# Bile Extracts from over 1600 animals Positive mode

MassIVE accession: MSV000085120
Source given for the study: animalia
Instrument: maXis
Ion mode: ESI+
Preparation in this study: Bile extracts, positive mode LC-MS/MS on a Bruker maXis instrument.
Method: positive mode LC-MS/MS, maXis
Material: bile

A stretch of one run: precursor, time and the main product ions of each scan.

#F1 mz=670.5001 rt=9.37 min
m/z	abundance
334.1250	28
335.1273	10
428.2422	24
446.2494	135
447.2507	39
558.3761	338
559.3789	137
560.3851	23
667.5070	10
670.5007	1000

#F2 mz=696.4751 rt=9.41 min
m/z	abundance
369.3407	33
411.2717	25
560.4977	1000
561.3859	24
561.5048	394
562.4812	57
562.5179	86
693.5238	324
694.4534	43
694.5288	225

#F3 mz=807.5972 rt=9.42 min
m/z	abundance
157.0921	11
202.9924	11
267.1538	11
270.9878	11
527.3359	16
527.3624	21
528.3455	29
560.5149	14
805.5781	15
807.5973	1000

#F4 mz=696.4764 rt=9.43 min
m/z	abundance
411.2717	78
412.2786	24
560.4998	787
561.5031	304
562.5092	53
693.5260	1000
694.5334	620

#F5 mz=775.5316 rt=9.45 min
m/z	abundance
221.0769	43
249.0787	35
267.0840	62
285.0916	40
551.2805	23
663.4034	102
664.4082	60
665.4263	30
717.5185	26
775.5337	1000

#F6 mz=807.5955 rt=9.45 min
m/z	abundance
135.0015	65
205.0960	24
270.9731	31
527.2808	23
527.3506	34
560.4918	24
647.4354	25
740.5333	29
805.6021	34
807.5980	1000

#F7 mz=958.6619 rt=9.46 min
m/z	abundance
216.9237	125
226.9464	119
321.1433	104
349.1248	93
367.1370	72
406.1830	76
421.2314	1000
422.2366	213
956.6465	145
958.6612	670

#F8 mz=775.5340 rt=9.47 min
m/z	abundance
221.0847	34
249.0815	37
267.0842	81
283.0814	34
285.1004	31
560.4944	25
663.4107	164
664.4177	67
665.4309	44
775.5327	1000

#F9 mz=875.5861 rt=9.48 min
m/z	abundance
259.0942	58
287.0912	54
305.0978	124
323.1102	298
324.1145	53
815.5663	182
816.5591	63
872.6186	320
873.6224	255
875.5861	1000

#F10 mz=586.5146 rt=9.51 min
m/z	abundance
119.0891	38
121.1009	39
137.0479	43
225.2025	38
265.2770	44
321.1297	37
584.3243	37
584.4425	69
584.4885	43
586.5127	1000

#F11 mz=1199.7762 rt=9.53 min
m/z	abundance
675.2151	7
675.3527	17
676.3680	7
731.4333	15
842.4383	10
1197.7273	10
1197.7764	21
1199.7762	1000

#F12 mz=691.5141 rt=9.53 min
m/z	abundance
411.2740	52
465.2327	59
467.2570	48
562.5090	47
577.3677	151
578.3734	80
579.3894	181
580.3829	91
689.4951	456
691.5085	1000

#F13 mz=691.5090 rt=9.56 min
m/z	abundance
226.9471	55
465.2373	97
467.2603	61
562.5179	253
563.5201	144
577.3691	240
578.3599	72
579.3911	265
689.4939	655
691.5071	1000

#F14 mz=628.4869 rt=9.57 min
m/z	abundance
560.5013	212
561.5032	117
562.5139	1000
563.5176	281
564.5209	54
596.5477	29

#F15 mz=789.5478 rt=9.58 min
m/z	abundance
207.1007	42
279.0845	149
297.0941	214
617.3983	79
677.4241	90
729.5229	142
730.5319	68
786.5828	99
787.5864	89
789.5461	1000

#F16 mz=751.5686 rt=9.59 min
m/z	abundance
469.3070	25
470.3199	12
709.5298	6
749.5649	6
751.5679	1000

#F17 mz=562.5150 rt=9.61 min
m/z	abundance
175.0350	12
195.0635	65
196.0649	21
264.2665	42
380.1720	12
494.2931	32
559.3949	16
560.4356	58
560.4952	164
562.5137	1000

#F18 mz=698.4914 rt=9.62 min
m/z	abundance
226.9497	77
494.2877	38
519.3647	61
560.4958	177
561.4894	53
562.5145	1000
563.5098	324
564.5170	101
574.5132	118
645.3707	108

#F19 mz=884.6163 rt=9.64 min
m/z	abundance
158.9651	60
216.9227	104
226.9547	76
346.1648	71
374.1547	156
392.1725	86
772.5087	50
824.5747	111
825.6111	87
884.6174	1000

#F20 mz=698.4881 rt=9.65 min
m/z	abundance
226.9495	84
421.2337	77
560.4069	86
560.5046	276
561.5079	120
562.5123	1000
563.5118	258
574.5167	369
575.5143	76
695.5331	134

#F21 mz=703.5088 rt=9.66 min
m/z	abundance
184.0727	81
226.9508	30
286.1446	21
322.1642	22
350.1576	21
479.2588	75
574.5121	28
591.3827	231
592.3867	97
703.5088	1000

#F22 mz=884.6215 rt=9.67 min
m/z	abundance
216.9234	65
218.9209	47
328.1453	41
374.1501	145
392.1643	67
393.1705	51
824.5270	46
824.5899	60
825.5961	93
884.6230	1000

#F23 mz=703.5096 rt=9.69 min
m/z	abundance
184.0719	49
226.9498	24
322.1633	17
479.2601	56
480.2701	14
574.5114	17
591.3857	238
592.3880	83
593.3962	15
703.5089	1000

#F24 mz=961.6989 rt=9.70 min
m/z	abundance
158.9651	130
216.9246	415
218.9061	118
218.9265	136
226.9542	594
362.9363	113
421.2338	315
703.4819	98
704.4943	99
961.6970	1000

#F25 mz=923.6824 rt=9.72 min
m/z	abundance
218.9214	27
226.9525	99
270.9767	30
703.5143	30
726.5510	28
853.5629	30
854.5828	30
919.6544	59
922.0079	81
923.6799	1000

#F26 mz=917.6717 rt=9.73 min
m/z	abundance
158.9623	177
200.9498	78
216.9188	111
226.9518	393
270.9793	69
294.9453	60
362.9218	68
575.5236	66
915.6460	58
917.6685	1000

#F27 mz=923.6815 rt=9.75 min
m/z	abundance
216.9268	96
226.9533	185
299.0645	73
355.0583	58
362.9066	85
369.3423	61
420.8956	77
658.4557	59
922.0009	90
923.6829	1000

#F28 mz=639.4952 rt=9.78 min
m/z	abundance
283.2625	903
284.2628	249
311.2950	646
312.2973	131
359.2029	138
359.2552	1000
360.2620	251
637.4596	122
637.4953	184
639.4863	813

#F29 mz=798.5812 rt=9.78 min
m/z	abundance
135.0030	50
158.9619	47
226.9533	63
311.1179	43
362.9244	45
556.3277	45
574.3373	42
686.4665	143
687.4677	47
798.5889	1000

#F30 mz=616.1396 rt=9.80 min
m/z	abundance
167.0533	125
239.0947	119
240.0960	153
241.0953	139
300.0577	125
301.0564	153
356.0705	105
357.0656	284
358.0636	137
616.1384	1000
